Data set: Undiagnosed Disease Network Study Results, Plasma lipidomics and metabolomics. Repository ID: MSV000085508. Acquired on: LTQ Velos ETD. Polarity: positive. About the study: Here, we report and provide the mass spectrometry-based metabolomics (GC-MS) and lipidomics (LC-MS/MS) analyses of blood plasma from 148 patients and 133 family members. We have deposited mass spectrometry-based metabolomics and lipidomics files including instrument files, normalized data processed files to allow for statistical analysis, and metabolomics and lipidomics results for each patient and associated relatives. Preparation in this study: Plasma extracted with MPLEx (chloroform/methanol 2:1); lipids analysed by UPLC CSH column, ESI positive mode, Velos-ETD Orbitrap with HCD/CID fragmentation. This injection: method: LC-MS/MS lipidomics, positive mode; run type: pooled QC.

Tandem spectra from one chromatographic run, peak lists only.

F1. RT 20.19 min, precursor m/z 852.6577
    471.667 : 37
    490.518 : 130
    579.691 : 38
    611.487 : 38
    631.078 : 44
    652.698 : 52
    669.645 : 93
    701.730 : 48
    723.390 : 54
    735.540 : 171
    774.860 : 47
    792.683 : 277
    793.722 : 1000
    794.770 : 599
    811.753 : 59
    816.833 : 166
    817.885 : 52
    823.431 : 87
    832.601 : 43
    833.877 : 82
    834.920 : 68
    835.824 : 58

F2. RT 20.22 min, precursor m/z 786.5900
    184.077 : 1000
    185.014 : 185
    186.037 : 33

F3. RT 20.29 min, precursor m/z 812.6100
    184.065 : 1000
    185.045 : 195
    186.054 : 34
    812.619 : 19

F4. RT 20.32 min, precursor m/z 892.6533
    490.465 : 25
    550.579 : 15
    756.721 : 10
    760.763 : 31
    761.678 : 198
    804.518 : 17
    832.727 : 24
    833.613 : 59
    834.738 : 1000
    874.784 : 43

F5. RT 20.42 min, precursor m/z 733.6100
    184.052 : 1000
    185.038 : 277
    186.113 : 108
    609.645 : 12
    715.676 : 194

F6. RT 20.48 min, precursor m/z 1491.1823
    713.653 : 15
    731.623 : 464
    745.628 : 31
    760.634 : 658
    774.656 : 81
    863.810 : 16
    884.626 : 11
    914.757 : 19
    943.701 : 1000
    1432.087 : 12

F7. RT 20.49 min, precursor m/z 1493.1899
    714.546 : 13
    715.633 : 11
    731.640 : 319
    732.655 : 518
    733.630 : 245
    745.682 : 19
    746.679 : 35
    747.744 : 22
    760.593 : 459
    761.629 : 682
    762.625 : 396
    774.721 : 43
    775.719 : 82
    776.722 : 73
    864.722 : 19
    865.781 : 12
    885.702 : 25
    915.769 : 14
    943.668 : 426
    944.690 : 1000
    945.676 : 708
    1434.408 : 13

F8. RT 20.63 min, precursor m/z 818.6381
    184.073 : 218
    504.378 : 34
    505.406 : 19
    506.330 : 11
    552.456 : 36
    676.715 : 23
    677.672 : 46
    691.196 : 11
    758.772 : 16
    759.698 : 117
    760.718 : 1000
    761.563 : 11
    801.736 : 18
    818.630 : 63

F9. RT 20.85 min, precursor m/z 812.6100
    184.054 : 1000
    185.042 : 192
    186.101 : 29
    525.463 : 14
    527.436 : 11

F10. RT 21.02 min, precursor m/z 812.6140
    184.048 : 1000
    185.152 : 42
    550.372 : 16
    628.622 : 52
    751.619 : 60
    752.547 : 333
    753.687 : 38
    793.644 : 10

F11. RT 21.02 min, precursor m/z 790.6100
    125.000 : 31
    127.004 : 10
    184.074 : 1000
    185.077 : 409
    186.078 : 397
    187.081 : 82

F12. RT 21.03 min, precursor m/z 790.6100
    184.052 : 1000
    185.087 : 481
    186.033 : 406
    187.120 : 90
    188.173 : 11
    527.533 : 17
